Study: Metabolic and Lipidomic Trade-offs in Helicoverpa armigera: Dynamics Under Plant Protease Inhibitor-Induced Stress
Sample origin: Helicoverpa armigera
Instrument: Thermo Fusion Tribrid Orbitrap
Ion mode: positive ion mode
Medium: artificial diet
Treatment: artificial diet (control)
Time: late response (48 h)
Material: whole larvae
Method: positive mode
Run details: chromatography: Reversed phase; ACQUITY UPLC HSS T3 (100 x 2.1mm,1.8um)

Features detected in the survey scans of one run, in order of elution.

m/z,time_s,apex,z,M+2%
516.425,603,9.7e4,-,-
902.576,605,3.4e5,1,-
726.506,605,3.4e5,1,-
617.514,605,1.9e5,1,-
471.383,605,1.8e5,1,-
761.516,605,1.3e5,-,-
706.558,605,1.3e5,-,-
701.495,605,9.6e4,-,-
392.287,605,4.9e4,-,-
614.571,605,4.7e4,-,-
445.451,605,4.3e4,-,-
425.362,605,4.2e4,-,-
859.469,607,6.2e4,-,-
688.491,609,8.7e5,1,10
553.483,609,6.4e5,1,-
528.499,609,5.7e5,1,-
575.503,609,5.2e5,1,9
747.517,609,5.1e5,1,9
769.500,609,3.3e5,1,-
791.481,609,1.5e5,1,-
533.843,609,8.2e4,-,-
419.436,609,5.9e4,-,-
385.351,609,5.7e4,-,-
570.509,610,5.2e5,1,-
569.598,610,3.6e5,1,-
760.512,610,3.0e5,-,-
799.533,610,2.7e5,-,-
794.578,610,2.6e5,1,-
883.531,610,2.3e5,1,-
615.498,610,2.3e5,1,-
607.493,610,2.2e5,1,-
671.465,610,2.1e5,1,-
603.485,610,2.0e5,-,-
635.513,610,1.6e5,1,-
628.500,610,9.0e4,-,-
462.361,610,8.9e4,-,-
905.513,610,7.9e4,-,-
830.493,610,6.6e4,-,-
691.450,610,6.4e4,-,-
875.511,610,5.1e4,-,-
523.436,610,5.1e4,-,-
657.507,612,5.0e5,1,-
790.559,612,4.7e5,1,-
739.536,612,4.5e5,1,-
696.541,612,4.2e5,1,-
677.532,612,3.3e5,1,-
861.549,612,2.4e5,1,-
516.477,612,2.0e5,-,-
736.533,612,1.8e5,1,-
623.462,612,1.7e5,-,-
770.533,612,1.7e5,1,-
758.533,612,1.6e5,1,-
672.578,612,1.3e5,-,-
747.601,612,1.2e5,-,-
681.471,612,9.9e4,-,-
589.482,612,9.6e4,1,-
602.523,612,8.7e4,-,-
807.524,612,8.3e4,-,-
556.470,612,7.2e4,-,-
445.334,612,6.6e4,-,-
452.394,612,4.4e4,-,-
564.535,614,2.1e5,1,-
808.510,614,1.6e5,1,-
797.553,614,1.3e5,-,-
710.473,614,1.0e5,-,-
299.258,614,8.5e4,-,-
872.565,614,6.9e4,-,-
766.465,614,5.2e4,-,-
673.481,614,4.8e4,-,-
629.475,616,3.5e5,-,-
675.517,616,3.0e5,-,-
510.488,616,1.1e5,-,-
624.555,616,1.0e5,-,-
888.495,616,6.1e4,-,-
610.541,616,5.1e4,-,-
535.472,618,9.6e5,1,-
790.536,618,6.5e5,-,-
633.508,618,4.9e5,1,-
530.456,618,3.3e5,-,-
820.508,618,3.2e5,1,-
866.576,618,1.8e5,-,-
423.419,618,1.7e5,1,-
617.476,618,1.7e5,-,-
623.536,618,1.6e5,-,-
810.528,618,1.4e5,-,-
623.443,618,1.3e5,-,-
587.466,618,1.2e5,-,-
280.235,618,1.1e5,-,-
467.301,618,8.3e4,2,-
787.559,618,8.3e4,-,-
440.446,618,5.1e4,-,-
509.457,618,5.0e4,-,-
647.512,620,6.3e5,-,-
608.525,620,4.5e5,1,-
297.242,620,4.4e5,-,-
846.524,620,4.4e5,-,-
786.601,620,4.3e5,-,-
796.549,620,3.1e5,-,-
699.542,620,3.0e5,-,-
824.577,620,2.5e5,1,-
